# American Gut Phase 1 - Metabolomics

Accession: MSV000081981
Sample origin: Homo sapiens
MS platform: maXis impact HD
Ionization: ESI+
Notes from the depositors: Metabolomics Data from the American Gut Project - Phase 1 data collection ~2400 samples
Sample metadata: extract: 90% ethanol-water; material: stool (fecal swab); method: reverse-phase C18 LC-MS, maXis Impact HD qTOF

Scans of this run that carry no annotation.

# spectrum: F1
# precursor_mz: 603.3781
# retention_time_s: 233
Product m/z	intensity
89.0606	7.7
133.0859	11.7
197.1168	6.0
215.1290	100.0
216.1328	13.9
259.1541	19.9
303.1804	17.6
567.3372	15.1
585.3481	19.9
603.3760	20.6
END

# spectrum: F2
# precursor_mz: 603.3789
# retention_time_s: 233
Product m/z	intensity
89.0611	7.3
133.0866	8.6
197.1199	4.5
215.1285	100.0
216.1327	8.6
259.1547	17.6
303.1808	11.4
567.3389	9.4
585.3473	16.1
603.3791	20.3
END

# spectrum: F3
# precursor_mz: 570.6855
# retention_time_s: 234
Product m/z	intensity
89.0597	81.6
124.0806	38.0
133.0876	100.0
144.0783	42.1
161.1293	21.3
177.1134	70.2
215.1282	64.6
221.1388	51.6
243.1514	28.1
265.1731	31.2
END

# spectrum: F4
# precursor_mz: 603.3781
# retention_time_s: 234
Product m/z	intensity
89.0610	15.6
133.0862	15.6
215.1282	100.0
259.1522	15.8
260.1553	7.5
303.1783	9.5
347.2066	10.1
567.3364	12.9
585.3516	11.4
603.3741	16.9
END

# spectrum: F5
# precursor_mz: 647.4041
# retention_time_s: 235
Product m/z	intensity
89.0600	9.4
133.0867	11.4
215.1290	100.0
216.1306	8.4
259.1562	17.5
303.1801	14.8
611.3655	7.6
629.3738	11.2
630.3754	7.2
647.4033	21.6
END

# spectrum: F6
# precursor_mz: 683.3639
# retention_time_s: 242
Product m/z	intensity
192.1027	75.2
194.1166	34.0
204.1042	32.2
220.0987	29.2
266.1033	100.0
303.1722	63.4
343.1690	29.4
389.1717	63.0
391.1892	43.6
681.3559	39.7
END

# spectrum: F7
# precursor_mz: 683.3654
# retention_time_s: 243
Product m/z	intensity
192.1026	55.7
194.1182	33.7
204.1035	27.1
266.1027	100.0
267.1041	22.1
293.1859	20.6
303.1712	50.8
344.1693	29.0
389.1706	23.9
391.1857	48.9
END

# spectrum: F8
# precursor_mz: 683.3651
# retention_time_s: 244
Product m/z	intensity
192.1045	46.7
194.1188	30.0
204.1027	20.7
266.1028	100.0
293.1862	24.1
303.1706	58.3
389.1715	37.9
391.1879	82.4
392.1880	23.1
681.3466	24.9
END

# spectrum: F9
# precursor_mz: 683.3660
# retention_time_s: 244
Product m/z	intensity
192.1022	37.6
194.1190	33.3
204.1031	24.5
266.1035	79.6
303.1714	49.3
319.2013	25.0
389.1696	44.1
391.1853	100.0
392.1928	26.1
681.3495	31.2
END

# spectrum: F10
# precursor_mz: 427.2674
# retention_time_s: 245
Product m/z	intensity
89.0619	12.4
117.0877	10.3
121.0775	12.6
175.1330	12.6
215.1317	25.2
343.1677	12.6
425.1830	45.5
425.2899	11.4
425.7313	16.1
427.2655	100.0
END

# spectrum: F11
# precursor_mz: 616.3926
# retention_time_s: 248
Product m/z	intensity
133.0867	33.4
180.1032	40.0
229.1457	100.0
230.1491	32.1
245.9348	38.4
246.9205	49.0
247.9346	74.8
393.9671	39.7
540.0089	39.5
616.4005	68.4
END

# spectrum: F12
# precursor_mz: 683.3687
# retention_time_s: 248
Product m/z	intensity
192.1023	51.5
194.1183	38.5
220.0968	22.0
266.1051	100.0
301.1549	24.6
303.1719	36.6
319.2035	22.6
344.1765	21.7
391.1845	62.9
681.3546	29.9
END

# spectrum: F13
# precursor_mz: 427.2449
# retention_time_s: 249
Product m/z	intensity
161.0791	47.3
205.1187	64.9
307.1349	41.9
327.2213	45.9
334.1685	41.9
367.1641	41.9
389.2718	41.9
409.2261	47.3
425.2588	78.4
425.2849	100.0
END

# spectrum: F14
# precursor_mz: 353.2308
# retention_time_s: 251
Product m/z	intensity
93.0683	7.0
109.0676	7.0
128.0799	10.2
129.0704	12.1
135.1250	9.1
288.1056	7.4
335.6959	9.1
343.7031	7.7
351.2117	9.3
353.2276	100.0
END

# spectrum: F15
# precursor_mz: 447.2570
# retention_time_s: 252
Product m/z	intensity
237.0739	8.9
273.2268	3.9
387.1018	2.4
401.0945	3.1
428.2424	2.5
428.3202	5.8
430.3352	7.6
431.3422	2.5
445.2805	6.8
447.2569	100.0
END

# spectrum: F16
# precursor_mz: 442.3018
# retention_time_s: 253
Product m/z	intensity
133.0884	4.6
143.1078	100.0
144.1102	9.1
167.0693	4.4
177.1101	4.8
319.2111	4.6
382.7351	3.9
425.2749	27.5
426.2844	13.5
442.2999	15.5
END

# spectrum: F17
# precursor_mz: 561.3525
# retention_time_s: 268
Product m/z	intensity
89.0619	2.5
128.0853	2.4
385.2483	3.0
429.2699	4.5
443.2785	2.2
485.2939	2.3
487.3162	5.7
559.2800	2.0
559.3264	2.3
561.3488	100.0
END

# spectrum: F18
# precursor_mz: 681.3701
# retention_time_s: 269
Product m/z	intensity
192.1016	10.2
266.0979	11.3
299.1419	13.1
301.1585	10.0
303.1691	28.9
315.1734	14.5
387.1564	21.0
505.3209	11.3
679.3402	19.0
681.3697	100.0
END

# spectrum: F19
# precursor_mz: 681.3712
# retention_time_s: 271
Product m/z	intensity
218.1895	7.4
221.0859	7.3
303.1657	15.3
305.1727	13.6
315.1674	7.3
398.2565	7.7
429.2793	9.3
505.3250	12.2
679.3193	12.8
681.3698	100.0
END

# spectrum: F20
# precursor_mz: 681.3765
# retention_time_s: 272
Product m/z	intensity
177.0539	10.2
266.1033	14.6
268.1147	8.1
303.1736	10.8
316.1681	8.3
487.3177	23.0
505.3279	21.2
679.3244	18.0
679.3531	16.6
681.3677	100.0
END

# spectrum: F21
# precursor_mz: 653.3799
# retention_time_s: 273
Product m/z	intensity
89.0617	13.1
133.0887	19.8
167.1489	9.5
256.1670	10.8
317.6605	11.6
371.2489	14.4
484.7426	10.1
651.2893	13.7
651.3489	11.9
653.3790	100.0
END

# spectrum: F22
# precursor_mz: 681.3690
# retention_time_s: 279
Product m/z	intensity
188.1082	8.0
303.1728	11.3
351.2201	11.3
385.2478	8.0
405.2326	7.8
438.1507	8.0
487.3128	23.4
505.3231	15.4
651.3125	8.0
681.3724	100.0
END

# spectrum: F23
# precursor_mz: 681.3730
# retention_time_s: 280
Product m/z	intensity
177.0557	8.2
177.1083	6.5
321.1678	8.5
443.2896	9.4
487.3223	7.7
678.3414	6.8
679.3434	6.6
679.4191	27.9
679.7639	6.2
681.3670	100.0
END

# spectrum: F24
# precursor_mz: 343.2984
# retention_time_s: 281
Product m/z	intensity
85.0269	7.0
121.0859	8.4
177.1699	8.1
178.0604	8.4
183.1793	7.8
215.0826	7.8
240.2336	100.0
241.2366	17.6
261.0885	7.0
292.1248	7.0
END

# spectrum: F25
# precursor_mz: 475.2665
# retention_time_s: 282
Product m/z	intensity
133.0853	50.7
137.0621	49.3
165.0750	62.3
197.1344	49.3
249.1962	47.8
338.9808	46.4
354.2734	46.4
407.0144	55.1
418.2720	50.7
473.2759	100.0
END

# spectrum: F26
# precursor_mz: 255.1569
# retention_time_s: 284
Product m/z	intensity
81.0685	4.2
133.0298	4.4
143.0318	5.3
153.1263	5.9
216.0936	3.3
224.1312	5.0
237.1816	2.6
239.1104	3.4
239.1503	14.9
255.1588	100.0
END

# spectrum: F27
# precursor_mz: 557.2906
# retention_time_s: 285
Product m/z	intensity
133.0905	10.3
143.1038	11.4
175.1347	25.4
239.0891	10.5
251.1812	10.5
277.0908	12.4
541.3984	11.4
555.2539	9.8
555.3157	15.3
557.2892	100.0
END

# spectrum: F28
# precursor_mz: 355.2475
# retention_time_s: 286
Product m/z	intensity
86.0975	9.2
109.0651	9.9
161.1318	9.7
174.1123	9.9
221.1594	10.9
239.0930	8.4
249.1317	10.9
293.0376	9.2
297.1941	10.7
355.2491	100.0
END

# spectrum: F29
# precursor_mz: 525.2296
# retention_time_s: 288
Product m/z	intensity
81.0727	10.1
89.0610	9.2
203.1465	7.5
315.2144	7.9
324.2062	7.2
372.6524	8.7
405.1891	13.2
406.1956	10.9
465.2207	21.6
525.2321	100.0
END

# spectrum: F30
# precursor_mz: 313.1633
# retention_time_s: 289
Product m/z	intensity
111.0815	5.6
132.0644	7.8
201.1485	5.2
232.9925	9.0
264.1125	6.6
293.2160	5.0
295.2290	6.6
311.1284	6.6
311.1822	5.0
313.1631	100.0
END

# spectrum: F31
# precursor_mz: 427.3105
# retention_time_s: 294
Product m/z	intensity
89.0615	1.9
133.0870	1.9
171.1389	100.0
172.1423	10.4
303.2151	1.2
409.2806	13.0
410.2856	3.5
425.2192	1.5
427.3128	1.5
END

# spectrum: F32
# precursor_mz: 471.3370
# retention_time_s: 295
Product m/z	intensity
89.0602	3.9
133.0863	2.2
147.1176	1.0
171.1390	100.0
172.1425	10.5
177.1129	2.3
453.3060	15.5
454.3079	5.0
469.2065	2.0
471.3333	3.0
END

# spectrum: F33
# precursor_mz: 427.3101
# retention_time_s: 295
Product m/z	intensity
89.0595	2.1
127.1133	1.3
133.0858	2.2
171.1390	100.0
172.1423	12.9
177.1130	1.3
409.2816	14.0
410.2832	5.0
427.3043	2.8
END

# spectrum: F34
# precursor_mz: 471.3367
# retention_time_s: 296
Product m/z	intensity
89.0600	2.7
133.0863	4.0
171.1390	100.0
172.1422	11.8
173.1437	1.8
453.3056	18.5
454.3095	3.5
471.3348	2.9
END

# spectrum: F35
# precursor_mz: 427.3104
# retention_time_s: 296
Product m/z	intensity
133.0878	2.8
171.1041	1.5
171.1389	100.0
172.1422	13.7
303.2227	2.2
371.2651	1.4
409.2817	12.3
410.2819	2.9
411.2829	2.0
427.3139	3.0
END

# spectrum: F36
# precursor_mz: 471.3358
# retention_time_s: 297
Product m/z	intensity
89.0601	3.9
133.0866	2.6
171.1389	100.0
172.1426	10.8
173.1421	1.4
177.1142	1.4
453.3054	17.1
454.3076	3.9
455.3076	1.2
471.3365	3.5
END

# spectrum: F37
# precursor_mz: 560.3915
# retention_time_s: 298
Product m/z	intensity
89.0602	4.2
133.0863	5.2
171.1392	100.0
172.1422	10.3
177.1129	2.4
303.2166	1.6
541.3603	17.7
542.3610	3.9
558.3854	35.4
560.3937	2.3
END

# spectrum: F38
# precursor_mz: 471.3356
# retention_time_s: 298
Product m/z	intensity
89.0604	2.5
133.0870	2.9
171.1391	100.0
172.1420	9.6
173.1396	1.0
453.3091	13.8
454.3112	4.9
455.3122	1.4
471.3345	4.2
END

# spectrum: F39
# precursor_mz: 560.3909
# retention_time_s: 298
Product m/z	intensity
89.0598	4.4
133.0869	5.4
171.1390	100.0
172.1424	13.2
177.1125	1.9
221.1395	1.6
541.3575	18.2
542.3605	4.9
558.3850	40.9
560.3913	2.4
END

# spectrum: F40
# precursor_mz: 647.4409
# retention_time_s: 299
Product m/z	intensity
89.0606	7.7
133.0868	8.4
171.1394	100.0
172.1425	11.9
177.1147	3.7
303.2153	1.2
507.2795	1.3
629.4122	11.2
630.4210	4.0
647.4413	18.9
END

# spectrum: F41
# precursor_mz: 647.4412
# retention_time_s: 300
Product m/z	intensity
89.0604	6.5
127.1118	1.2
133.0869	6.3
171.1391	100.0
172.1424	9.7
177.1133	3.7
507.2781	2.0
629.4121	12.2
630.4130	4.6
647.4416	15.8
END

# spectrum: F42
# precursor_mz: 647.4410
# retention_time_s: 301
Product m/z	intensity
89.0600	6.5
133.0870	6.5
171.1391	100.0
172.1427	12.5
177.1117	3.0
303.2169	2.0
507.2803	1.6
629.4105	17.2
630.4156	6.8
647.4409	27.1
END

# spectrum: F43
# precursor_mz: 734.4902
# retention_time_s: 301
Product m/z	intensity
89.0607	8.5
133.0868	9.0
171.1387	100.0
172.1418	8.0
177.1134	2.4
215.1649	2.9
343.1331	3.4
595.3366	2.3
717.4655	7.5
734.4885	53.7
END

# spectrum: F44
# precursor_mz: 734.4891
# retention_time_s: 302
Product m/z	intensity
89.0607	7.5
133.0862	8.1
171.1391	100.0
172.1443	8.5
177.1139	4.8
303.2170	1.8
343.1346	2.5
717.4627	8.8
718.4629	4.7
734.4896	95.0
END

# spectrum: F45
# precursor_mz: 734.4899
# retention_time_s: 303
Product m/z	intensity
89.0606	7.9
133.0861	9.1
171.1392	100.0
172.1429	8.5
177.1124	1.7
215.1682	1.7
343.1311	1.4
717.4626	6.7
718.4659	2.3
734.4904	59.1
END

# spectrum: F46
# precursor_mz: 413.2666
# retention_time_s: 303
Product m/z	intensity
89.0611	1.2
127.1139	0.8
171.1383	11.1
172.1425	1.3
356.2692	0.9
410.7607	0.8
411.2042	1.2
411.2398	1.0
411.2700	1.0
413.2670	100.0
END

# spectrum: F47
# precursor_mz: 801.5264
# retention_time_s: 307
Product m/z	intensity
355.2631	2.7
373.2747	3.6
391.2848	9.4
408.3091	3.1
411.2515	100.0
412.2548	27.9
413.2668	58.9
414.2702	15.9
799.5103	3.9
801.5239	6.6
END

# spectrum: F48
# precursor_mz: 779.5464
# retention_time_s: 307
Product m/z	intensity
309.2583	43.2
325.2540	47.7
355.2639	49.3
371.2593	100.0
372.2620	27.2
373.2736	56.1
389.2693	81.9
390.2738	23.6
391.2845	95.4
392.2900	26.5
END

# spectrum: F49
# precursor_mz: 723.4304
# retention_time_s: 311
Product m/z	intensity
89.0615	5.2
133.0866	2.6
335.2208	3.4
337.2355	16.3
411.2513	100.0
412.2548	19.1
413.2533	4.6
445.2239	4.0
721.4328	8.6
723.4219	4.4
END

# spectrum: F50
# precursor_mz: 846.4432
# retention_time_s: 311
Product m/z	intensity
119.0864	94.0
120.0941	7.1
133.0883	9.1
135.0798	43.5
281.1382	35.3
415.2111	100.0
416.2188	26.5
432.2431	18.7
433.2435	10.2
437.1962	49.3
END

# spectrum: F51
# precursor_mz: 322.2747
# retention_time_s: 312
Product m/z	intensity
81.0698	19.4
93.0773	33.1
123.1167	25.9
163.1503	25.2
182.1675	23.7
224.1674	20.1
229.1530	23.7
263.1547	44.6
302.2036	18.7
322.2769	100.0
END

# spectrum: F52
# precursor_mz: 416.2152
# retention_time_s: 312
Product m/z	intensity
87.0388	1.6
91.0548	3.1
107.0860	3.8
117.0690	1.6
119.0868	100.0
120.0900	15.8
129.0624	1.8
135.0815	15.2
147.0621	1.3
281.1365	4.4
END

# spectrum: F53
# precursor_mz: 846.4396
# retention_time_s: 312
Product m/z	intensity
119.0876	100.0
135.0819	42.9
251.1970	12.3
281.1400	40.9
415.2116	88.6
416.2168	29.0
432.2427	41.8
433.2385	11.6
437.1960	38.8
438.2005	10.7
END

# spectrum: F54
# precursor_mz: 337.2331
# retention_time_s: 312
Product m/z	intensity
93.0683	8.5
171.1237	9.7
180.9055	7.7
190.1617	11.4
198.0356	8.0
283.2089	9.1
293.1945	12.8
335.1780	9.7
335.2182	13.1
337.2369	100.0
END

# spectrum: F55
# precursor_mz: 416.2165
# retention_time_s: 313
Product m/z	intensity
87.0462	2.7
91.0549	4.0
107.0869	3.1
108.0891	2.9
119.0863	100.0
120.0888	12.8
120.9995	2.5
135.0826	21.8
136.0844	2.6
357.1461	2.2
END

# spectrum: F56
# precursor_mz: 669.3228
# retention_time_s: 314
Product m/z	intensity
305.2062	15.8
337.2083	13.1
343.1363	12.5
357.1474	100.0
358.1556	14.4
416.7479	12.8
466.1329	10.8
569.4102	11.4
606.3732	16.9
619.3521	10.8
END

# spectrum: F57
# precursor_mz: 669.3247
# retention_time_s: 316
Product m/z	intensity
171.1412	8.2
174.0692	10.3
177.1164	8.6
343.1304	15.4
357.1501	100.0
358.1500	28.0
427.2382	9.3
571.3406	11.3
587.5851	8.0
669.3209	13.4
END

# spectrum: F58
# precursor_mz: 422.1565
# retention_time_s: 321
Product m/z	intensity
223.0643	12.5
255.1151	14.6
256.1224	15.6
270.1429	43.6
284.1567	34.5
300.1209	20.5
342.1819	14.8
344.1825	13.5
363.1737	15.6
422.1555	100.0
END

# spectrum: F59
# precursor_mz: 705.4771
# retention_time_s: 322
Product m/z	intensity
147.1160	5.6
167.1096	5.0
215.1808	11.3
221.1537	4.3
243.2033	4.2
275.2033	4.5
339.2773	6.5
357.2805	100.0
358.2856	30.2
375.2914	8.3
END

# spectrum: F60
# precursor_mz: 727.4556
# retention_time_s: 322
Product m/z	intensity
89.0602	4.8
413.2633	12.2
414.2683	6.1
415.2812	100.0
416.2814	20.5
417.2903	6.0
433.2925	12.3
545.2796	4.6
724.3381	6.0
725.3278	9.6
END
